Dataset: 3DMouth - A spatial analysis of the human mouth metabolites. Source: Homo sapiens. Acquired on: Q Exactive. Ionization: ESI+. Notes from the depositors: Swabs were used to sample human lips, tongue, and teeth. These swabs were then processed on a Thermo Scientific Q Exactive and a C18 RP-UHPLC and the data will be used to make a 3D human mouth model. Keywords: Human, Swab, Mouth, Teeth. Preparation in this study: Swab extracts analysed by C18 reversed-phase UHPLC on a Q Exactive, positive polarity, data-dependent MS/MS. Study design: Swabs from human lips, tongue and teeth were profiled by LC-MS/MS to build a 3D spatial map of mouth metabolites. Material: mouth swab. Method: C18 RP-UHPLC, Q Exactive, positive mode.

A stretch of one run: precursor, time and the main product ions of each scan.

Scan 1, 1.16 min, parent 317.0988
# Product m/z	rel. int.
77.0048	4.8
99.0463	5.7
102.0929	27.3
115.0403	5.7
123.1181	9.9
159.0675	29.1
176.0943	22.3
216.1227	100.0
217.1305	21.1
275.1148	6.0

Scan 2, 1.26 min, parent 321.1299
# Product m/z	rel. int.
87.0453	6.7
111.0456	24.6
129.0564	5.8
146.0235	5.4
155.0701	57.4
173.0832	62.5
182.0354	5.2
217.1105	100.0
261.1367	7.8
272.0693	15.5

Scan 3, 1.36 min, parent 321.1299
# Product m/z	rel. int.
87.0453	6.8
111.0457	23.1
155.0704	55.6
173.0677	8.6
173.0832	67.5
191.0403	8.8
199.0982	5.6
217.1069	100.0
272.0676	7.3
277.0976	9.2

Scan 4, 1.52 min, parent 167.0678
# Product m/z	rel. int.
84.9602	100.0
102.9718	23.9
116.9664	59.1
120.0823	8.2
120.9824	9.8
126.0930	23.9
139.9820	48.4
144.9630	12.8
149.0710	8.0
167.0700	29.7

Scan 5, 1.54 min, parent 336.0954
# Product m/z	rel. int.
93.9355	19.2
214.0620	100.0

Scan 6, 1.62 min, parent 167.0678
# Product m/z	rel. int.
84.9602	96.3
102.9706	21.5
116.9663	59.0
120.9824	11.5
126.0914	100.0
127.0755	10.3
139.9820	42.2
144.9628	12.9
149.0730	11.2
167.0680	41.7

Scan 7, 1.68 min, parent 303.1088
# Product m/z	rel. int.
155.0720	3.6
187.0599	1.3
214.0609	1.1
226.8959	1.6
239.0403	0.9
243.0906	1.0
253.8848	0.9
259.0820	1.3
263.9085	1.1
303.1099	100.0

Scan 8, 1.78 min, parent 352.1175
# Product m/z	rel. int.
100.1133	18.0
113.0604	4.0
229.0994	4.9
264.0314	5.7
352.1172	100.0

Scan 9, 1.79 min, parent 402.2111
# Product m/z	rel. int.
81.0713	6.1
102.0928	5.1
123.1171	21.6
140.0681	17.0
145.0495	19.1
162.0783	5.5
202.1072	100.0
203.1108	12.1
402.2118	51.7

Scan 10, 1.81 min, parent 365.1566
# Product m/z	rel. int.
87.0456	66.9
155.0720	90.8
163.0280	70.3
173.0826	85.5
203.0549	100.0
207.0565	88.8
233.0714	77.3
251.0838	79.6
321.1266	59.0
352.1091	57.8

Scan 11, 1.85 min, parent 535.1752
# Product m/z	rel. int.
151.0340	21.5
173.0208	5.4
279.0811	100.0
280.0843	13.6
535.1802	6.8

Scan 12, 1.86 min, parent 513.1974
# Product m/z	rel. int.
151.0340	19.1
173.0184	5.7
173.0806	3.7
257.0497	15.9
257.0987	13.0
259.0754	4.8
279.0811	100.0
280.0844	12.6
385.0970	3.6

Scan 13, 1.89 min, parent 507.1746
# Product m/z	rel. int.
145.0169	3.0
163.0276	20.8
181.0381	4.6
273.0641	100.0
274.0674	13.2
291.0746	33.8
292.0780	4.5

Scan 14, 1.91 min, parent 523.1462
# Product m/z	rel. int.
160.9891	3.6
178.9999	26.5
271.0259	16.6
288.0284	22.5
289.0362	100.0
290.0390	15.8
291.0377	6.8
306.0388	4.3

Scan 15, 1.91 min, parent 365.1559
# Product m/z	rel. int.
86.0978	100.0
132.0669	24.4
132.1035	80.9
155.0723	30.6
217.1086	31.8
233.0717	28.4
236.9552	22.2
277.0987	28.7
321.1271	25.2
347.1709	20.7

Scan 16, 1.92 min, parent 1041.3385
# Product m/z	rel. int.
279.0811	42.7
295.0464	43.9
313.0568	42.8
335.0384	81.9
423.0931	43.9
445.0739	30.4
463.0862	89.0
551.1381	84.8
573.1206	100.0
701.1677	90.1

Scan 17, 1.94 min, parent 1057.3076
# Product m/z	rel. int.
151.0345	14.6
279.0810	56.3
301.0685	16.2
311.0238	13.9
429.1106	19.5
439.0652	23.6
461.0466	14.5
567.1101	26.4
589.0933	100.0
590.0963	31.9

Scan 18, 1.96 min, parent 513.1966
# Product m/z	rel. int.
151.0341	18.1
173.0185	6.3
173.0807	3.2
257.0498	13.6
257.0989	12.6
259.0753	4.3
279.0811	100.0
280.0847	12.4
385.0970	3.2

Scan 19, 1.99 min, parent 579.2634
# Product m/z	rel. int.
214.0586	22.0
301.0791	3.7
301.0954	5.5
301.1267	100.0
302.1298	17.0

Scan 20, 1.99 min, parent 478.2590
# Product m/z	rel. int.
155.0720	20.9
244.1195	4.0
257.1035	100.0
258.1062	8.6
404.8760	4.2
433.2137	5.6

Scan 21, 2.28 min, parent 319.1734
# Product m/z	rel. int.
87.0452	2.1
95.0170	1.4
159.0949	1.3
171.0667	1.9
173.0822	1.4
192.0798	1.2
209.1069	1.2
215.0939	1.8
291.3294	1.1
319.1778	100.0

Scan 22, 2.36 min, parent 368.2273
# Product m/z	rel. int.
111.0456	12.1
151.0865	31.8
155.0722	18.9
173.0810	25.4
177.0544	27.7
217.1068	100.0
218.1137	13.0
239.0888	63.5
261.1333	11.6
348.1314	11.8

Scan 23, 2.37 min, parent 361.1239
# Product m/z	rel. int.
163.0277	18.8
173.9973	7.6
205.9871	6.6
251.0800	27.5
258.0224	6.6
273.0688	6.9
288.0287	100.0
289.0324	13.1
301.0595	9.0
306.0392	17.0

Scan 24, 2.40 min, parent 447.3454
# Product m/z	rel. int.
89.0609	26.2
103.0769	26.3
149.0716	15.0
155.0723	36.6
167.1194	10.2
173.0815	14.9
193.0998	11.4
217.1086	13.6
301.0588	100.0
319.0691	39.8

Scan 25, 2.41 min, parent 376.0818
# Product m/z	rel. int.
179.0000	35.5
214.0704	15.1
236.0803	100.0
266.0443	39.3
267.0507	13.1
271.0259	22.8
288.0285	20.3
289.0362	33.2
306.0393	12.4
376.0811	38.9

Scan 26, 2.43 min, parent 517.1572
# Product m/z	rel. int.
273.0638	3.2
301.0590	100.0
302.0623	14.7
319.0695	32.0
320.0729	4.5

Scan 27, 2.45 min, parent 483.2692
# Product m/z	rel. int.
83.0860	20.4
149.0708	12.8
167.0813	100.0
168.0849	9.8
193.0968	3.1
249.1593	12.0

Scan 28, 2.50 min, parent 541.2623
# Product m/z	rel. int.
182.1929	2.1
541.2615	100.0

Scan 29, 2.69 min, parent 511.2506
# Product m/z	rel. int.
510.2713	1.5
511.1462	2.7
511.1795	3.7
511.2510	100.0

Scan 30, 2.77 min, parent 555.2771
# Product m/z	rel. int.
276.1927	2.6
555.2771	100.0
